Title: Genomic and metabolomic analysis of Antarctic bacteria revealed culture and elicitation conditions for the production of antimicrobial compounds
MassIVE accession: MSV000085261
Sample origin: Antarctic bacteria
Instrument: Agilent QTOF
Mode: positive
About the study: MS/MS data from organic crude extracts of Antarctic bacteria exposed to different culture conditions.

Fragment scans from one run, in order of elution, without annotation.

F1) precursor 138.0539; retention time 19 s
96.078/999  92.051/680  138.052/622  96.927/577  81.937/329
94.063/306  112.924/273  53.000/245  56.964/172  72.937/129
65.041/101  82.938/84  79.038/76  114.007/74  98.959/72
55.933/66  53.036/66  71.071/66  66.964/54  67.055/50
81.057/44  70.011/33

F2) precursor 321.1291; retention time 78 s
321.130/999  281.133/32  64.976/29  279.178/23

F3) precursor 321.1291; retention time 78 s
321.128/999  206.128/248  258.127/186  146.087/153  85.026/117
219.140/91  199.105/81  262.137/67  264.100/59  276.216/28

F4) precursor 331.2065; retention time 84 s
331.209/999  127.077/58  97.063/49  315.127/26  288.172/17
299.122/16  156.081/14  314.151/14  288.116/11

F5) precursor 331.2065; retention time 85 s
170.058/999  117.951/843  207.069/665  82.065/652  246.154/560
115.058/560  81.068/535  146.061/516  220.008/442  265.094/430
109.061/412  163.082/352  263.144/350  232.097/92  320.829/42

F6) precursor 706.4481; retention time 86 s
706.452/999  691.430/6

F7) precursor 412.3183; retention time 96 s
412.322/999

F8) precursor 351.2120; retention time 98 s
351.212/999  159.137/31  277.210/27  167.067/26  252.073/24
99.042/19  115.106/18  334.232/15  324.182/12  183.076/12
123.081/9

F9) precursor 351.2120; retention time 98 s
351.214/999  85.026/159  71.048/146  127.093/104  229.118/98
315.189/97  273.123/96  249.152/87  276.240/81  231.120/81
148.082/77  151.108/70  157.989/67  161.096/65  183.106/58
94.114/57  99.080/51  247.091/46  265.110/46  280.142/42
168.079/39  290.167/33

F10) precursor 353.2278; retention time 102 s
353.230/999  195.095/104  317.197/82  335.208/42  249.048/42
235.123/41  134.109/33  290.194/31  236.119/29  339.118/27
318.195/24  166.078/21  196.085/15  320.204/13  124.078/12
319.215/11  319.183/9

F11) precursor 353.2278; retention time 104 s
353.224/999  221.151/413  74.093/349  73.049/205  191.101/172
190.127/157  137.097/140  335.264/138  195.104/127  190.098/101
224.091/98  204.106/76  324.979/65  319.202/60  338.112/57
193.128/44  121.065/43  211.139/41  341.005/38  317.210/29
152.844/22

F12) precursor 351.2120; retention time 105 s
351.213/999  101.060/25  293.169/18  195.118/18  178.118/16
333.218/13  115.074/12  218.992/11  277.208/11  135.038/11
230.136/11  299.106/9  102.059/9  196.120/9  289.189/8
237.018/7  135.088/7  308.143/7  308.100/6  209.151/6
80.944/5  231.153/5

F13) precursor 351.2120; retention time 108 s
351.212/999  335.207/43  195.078/33  195.102/29  335.262/28
252.120/27  230.130/23  141.088/21  333.199/19  293.208/13
292.162/12  324.159/10  334.135/10  100.076/9  336.214/9
207.096/9  333.164/8  185.149/8  311.203/7  193.144/7
220.765/7  334.182/6

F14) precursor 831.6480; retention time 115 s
398.338/999  831.653/421  399.343/277  255.170/88  492.278/31
399.062/26  415.175/24

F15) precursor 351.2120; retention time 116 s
351.216/999  225.110/819  226.116/292  335.212/135  269.221/68
182.109/68  109.026/67  195.098/58  165.089/56  224.103/50
135.111/40  84.976/38  336.215/33  86.095/32  317.186/25
181.121/24  227.103/22  209.096/21  333.153/20

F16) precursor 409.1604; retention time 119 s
137.083/999  57.058/759  205.104/601  220.169/433  108.000/344
391.248/335  319.917/332  289.089/331  193.104/300  321.077/264
262.864/260  235.174/227  148.002/220  199.930/208  275.156/204
124.158/195  348.414/162  279.060/141  328.123/90

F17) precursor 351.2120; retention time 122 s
351.209/999  185.107/42  334.107/24  255.166/20

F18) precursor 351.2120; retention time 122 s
351.208/999  333.159/140  109.096/88  295.154/87  199.080/79
205.189/44  197.087/25  173.982/20  105.060/18

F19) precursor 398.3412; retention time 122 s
398.335/999  119.073/16  137.127/16  218.831/15  291.747/15
98.092/15  273.338/12  126.121/11  285.129/9  374.107/8
383.211/7  272.217/7  89.867/6  103.057/6  362.304/6
327.134/6  338.265/5

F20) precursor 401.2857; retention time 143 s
213.102/999

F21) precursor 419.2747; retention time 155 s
111.064/999  293.121/641  57.060/454  161.080/417  157.043/388
85.089/387  113.040/338  156.055/316  295.139/184  52.987/175
378.063/167  144.027/126  181.081/55  82.999/41

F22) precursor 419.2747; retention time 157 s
133.074/999  307.092/578  111.104/561  87.031/529  239.154/485
71.073/448  97.088/414  376.253/365  127.141/272  240.132/264
177.098/237  405.277/232  195.111/203  57.058/174  404.873/144
271.242/127

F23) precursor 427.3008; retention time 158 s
427.299/999  271.150/46  411.302/32  272.148/31  413.322/19
158.959/14  308.060/12  57.065/12  343.035/8  85.097/8
344.081/8  307.260/7  129.048/6

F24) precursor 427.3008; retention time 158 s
71.083/999  121.058/732  133.059/343  262.218/303  86.104/250
57.067/244  262.955/220  62.977/195  122.063/188  91.052/151
150.088/123  300.268/104  117.031/101  122.075/93  69.064/77
288.188/58  85.099/51  89.055/39  207.242/22

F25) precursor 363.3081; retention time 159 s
89.056/999  363.304/907  133.081/442  195.119/426  257.242/162
177.110/128  57.065/126  73.061/89  85.099/78  151.090/76
107.064/72  71.081/64  72.086/61  349.296/58  90.061/49
294.064/47  350.291/43  275.259/42  346.264/40  178.114/38
143.088/31  197.119/28

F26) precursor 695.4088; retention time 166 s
695.413/999  74.092/100  678.220/85  678.346/77  666.386/63
101.058/61  340.235/58  681.332/58  121.115/57  206.152/52
413.186/50  623.357/49  496.841/40  367.211/40  496.965/38
531.261/30  661.414/22  59.065/18  591.294/17

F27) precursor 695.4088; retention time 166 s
695.410/999  155.063/152  265.164/98  101.063/79  175.127/68
660.402/67  381.284/65  226.172/53  59.058/49  316.196/48
146.061/47  305.147/44  554.486/44  499.280/42  552.250/41
655.416/41  240.102/40  639.395/40  557.456/38  327.192/38
217.143/36  642.345/33

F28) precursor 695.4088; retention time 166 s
695.408/999  573.327/302  597.294/257  164.004/215  190.169/185
246.075/172  535.461/144  557.473/134  79.059/130  641.338/130
119.088/123  503.230/123  120.963/102  201.073/100  149.111/88
612.326/87  558.479/86  639.362/85  589.555/84  572.329/82
127.073/81  148.074/68

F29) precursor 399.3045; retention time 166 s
399.307/999  73.029/51  81.069/42  265.208/29  381.324/28
329.145/28  264.825/24  284.064/20  362.771/18  330.717/17
382.325/11  397.447/7

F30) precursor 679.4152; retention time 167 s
679.420/999

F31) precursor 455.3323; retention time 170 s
455.335/999  455.443/6

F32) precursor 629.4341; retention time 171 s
317.208/999  629.434/857  335.217/538  59.048/260  319.221/228
318.210/207  325.180/127  336.226/113  195.095/108  277.175/98
313.270/89  117.088/87  372.139/78  329.164/77  242.288/76
231.096/74  209.122/70  175.113/68  615.457/63  83.007/57
226.114/56  111.043/56

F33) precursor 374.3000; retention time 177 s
374.299/999  85.100/174  337.218/64  289.809/29  326.341/10
289.827/9

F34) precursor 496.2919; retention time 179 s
496.291/999  496.387/182  496.619/82

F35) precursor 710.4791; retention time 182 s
710.486/999  661.432/148  643.410/97  519.359/89  299.202/77
447.302/58  697.472/52  448.320/51  662.418/49  207.136/43
109.067/42  695.447/39  335.220/37  239.161/33  461.326/30
707.682/25  77.002/22  662.749/20  707.323/20  421.287/18
228.932/14  708.949/9

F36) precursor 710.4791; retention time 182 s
710.478/999  661.427/451  643.414/414  447.306/282  662.425/241
265.179/150  251.159/138  644.409/130  164.113/100  123.079/96
449.303/93  250.150/82  663.435/81  119.079/79  375.268/70
181.114/66  665.447/60  495.339/58  459.307/57  434.296/52
394.260/51  113.096/50

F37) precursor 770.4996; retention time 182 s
770.503/999  703.451/149  421.272/132  185.117/112  685.421/93
279.166/69  474.244/54  685.449/52  620.951/51  469.288/48
446.244/40  723.527/32  686.456/24

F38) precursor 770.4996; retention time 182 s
770.496/999  703.432/937  722.460/848  493.307/720  291.733/530
491.266/528  451.292/516  721.448/489  755.584/488  704.440/461
705.449/428  55.057/418  146.074/356  323.187/339  297.163/326
279.165/278  153.165/271  547.434/265  590.408/244  586.387/243
197.225/240  685.443/237

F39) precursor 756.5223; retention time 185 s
756.530/999  689.469/42  671.444/24  672.453/22  349.229/13
707.457/10  690.465/10  319.225/9  461.337/9  479.328/7
187.108/7  332.208/7  455.319/6  107.088/6

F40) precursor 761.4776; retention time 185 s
761.484/999  462.691/5

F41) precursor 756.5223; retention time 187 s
756.524/999  487.331/51  707.479/45  653.428/36  323.215/32
705.244/22  671.425/22  689.443/20  409.280/19  185.117/19
321.202/18  671.453/18  689.504/18  561.388/16  672.442/12
493.310/11  690.452/8  636.435/8  229.130/8  667.287/6
350.237/6

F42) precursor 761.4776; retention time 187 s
761.478/999  756.530/122

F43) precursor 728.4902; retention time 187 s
728.495/999  643.407/49  661.420/47  433.296/40  465.332/40
239.156/36  353.240/24  86.096/23  251.160/21  294.172/21
711.481/17  291.229/17  662.459/17  466.321/15  447.318/15
87.047/15  663.407/14  509.350/14  394.145/13  662.418/12
391.240/12  726.310/11

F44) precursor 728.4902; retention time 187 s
251.161/999  153.089/298  269.179/281  223.134/240  465.319/223
159.118/217  197.124/181  191.141/180  661.438/175  335.218/174
199.154/170  235.165/167  81.070/162  321.203/160  319.228/158
447.309/158  189.124/158  267.126/143  127.075/140  81.032/138
357.233/135  369.228/135

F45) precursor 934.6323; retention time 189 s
934.635/999  749.446/331  528.300/208  750.434/204  377.212/196
694.367/174  441.273/166  341.308/153  552.648/141  743.473/120
637.325/99  878.587/94  798.345/94  847.605/92  637.281/86
823.468/71  822.367/66  369.196/65  244.101/65  931.403/45
862.356/36  878.546/31

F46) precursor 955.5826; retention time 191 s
955.593/999  221.080/40  382.893/23  953.323/20  927.475/15
951.723/14  648.573/12  952.187/11  951.432/10

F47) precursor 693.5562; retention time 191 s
693.559/999  653.434/148  437.238/97  436.233/80  654.430/43
519.356/27  455.258/27  633.474/24  451.836/22  323.145/21
651.315/21  438.251/15  119.087/15  435.297/14  385.299/13
336.762/13  501.880/10  501.360/8  689.205/7  689.421/6
175.828/6  655.612/5

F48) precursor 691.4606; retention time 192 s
435.236/999  436.238/282  454.240/85  675.461/68  460.329/55
453.263/51  679.988/50  393.789/50  659.454/46  676.467/43
277.188/43  350.789/41  675.602/38  409.267/35  687.455/29
493.346/26

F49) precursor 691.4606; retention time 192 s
435.235/999  436.239/203  437.249/40  675.444/36  198.115/31
249.179/20

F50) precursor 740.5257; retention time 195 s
740.525/999  673.471/143  675.454/143  272.194/101  675.614/83
375.246/73  307.179/57  708.467/56  706.945/49  706.432/47
676.441/44  53.939/34  499.443/32  657.437/31  655.443/26
522.349/25  431.309/24  689.441/17  738.823/14  673.411/13
674.461/7  656.453/7

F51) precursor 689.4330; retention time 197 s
689.440/999  414.288/135  352.759/114  657.430/93  515.334/69
465.328/68  616.341/47  674.587/40  334.050/25  93.068/17

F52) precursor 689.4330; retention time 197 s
689.433/999  435.241/658  551.358/370  304.242/291  167.029/240
219.177/220  333.229/207  377.211/205  277.175/202  257.255/185
349.189/176  59.049/173  308.242/172  237.112/156  674.425/144
395.252/141  635.477/129  111.120/117  566.998/112  672.478/106
639.430/98  659.445/96

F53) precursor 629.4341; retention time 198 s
629.436/999  126.028/200  406.286/197  350.341/146  89.057/145
317.205/129  342.304/112  103.028/105  289.162/93  235.146/83
133.082/74  573.372/73  519.358/37  627.802/34  475.284/29
369.374/15

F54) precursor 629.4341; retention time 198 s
317.169/999  237.107/825  319.185/755  209.107/660  301.173/488
359.224/484  429.331/449  585.432/388  148.040/385  325.271/330
575.374/319  358.189/300  261.107/279  313.263/213  401.379/202
367.370/181  373.194/156

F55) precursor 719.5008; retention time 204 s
719.506/999  327.760/321  435.237/187  714.054/168  714.032/157
714.525/153  653.347/139  530.359/115  715.023/81  714.286/80
117.088/78  233.168/66  654.505/48  661.335/37  714.459/22

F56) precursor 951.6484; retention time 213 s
695.422/999  330.301/712  752.400/693  785.022/591  323.238/543
586.428/465  764.585/423  766.589/417  329.187/373  203.125/364
291.213/334  797.648/286  696.219/284  352.752/257  948.428/206
778.661/206  527.212/162  340.004/162  720.507/152  421.258/120
946.702/103

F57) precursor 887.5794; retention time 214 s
887.591/999  881.860/39  567.355/34  850.457/21  631.447/17
233.168/16  816.722/15  601.410/14  821.793/14  838.459/12
883.154/11  738.607/8

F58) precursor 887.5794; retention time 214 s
631.437/999  89.060/635  234.173/561  388.271/499  175.131/415
871.540/405  508.368/381  438.326/346  579.108/324  302.055/323
819.178/298  660.489/287  846.851/268  800.554/262  483.355/254
815.768/254  395.886/213  601.395/210  312.298/209  720.433/206
631.359/197  816.656/183

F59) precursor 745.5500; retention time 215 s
745.559/999  435.240/76  221.150/73  213.102/68  623.459/64
461.903/53  608.420/47  71.083/46  530.849/40  580.431/38
687.430/38  509.273/36  612.938/35  318.265/33  154.080/32
352.260/31  60.063/28  684.584/27  237.108/26  639.509/21
715.513/20  378.285/19

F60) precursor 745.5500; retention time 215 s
745.555/999  435.238/312  90.976/106  319.227/98  71.083/90
85.996/80  433.298/79  592.397/79  208.091/74  181.079/72
95.083/67  121.100/64  95.013/59  474.212/58  179.098/57
272.133/56  437.255/55  491.311/55  489.319/51  351.249/50
700.569/48  384.247/47

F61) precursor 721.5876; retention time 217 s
721.592/999  365.273/13  623.375/13  574.753/13  59.060/12
503.108/8  719.524/8  586.955/8  587.902/7  362.252/7
563.534/6

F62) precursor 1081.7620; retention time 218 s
59.048/999  719.035/675  210.074/665  533.944/460  163.088/315
1036.198/262  1078.006/256  1013.440/221  723.825/206  1013.804/194
1010.943/193  1074.311/179  835.639/166

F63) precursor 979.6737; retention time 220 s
979.686/999  695.410/75  696.437/21  254.263/18  330.244/18
302.214/17  440.306/13  974.190/11  603.430/10  619.675/8
639.345/7  331.231/7  560.222/6  885.110/6  824.590/6
695.456/6  675.236/6
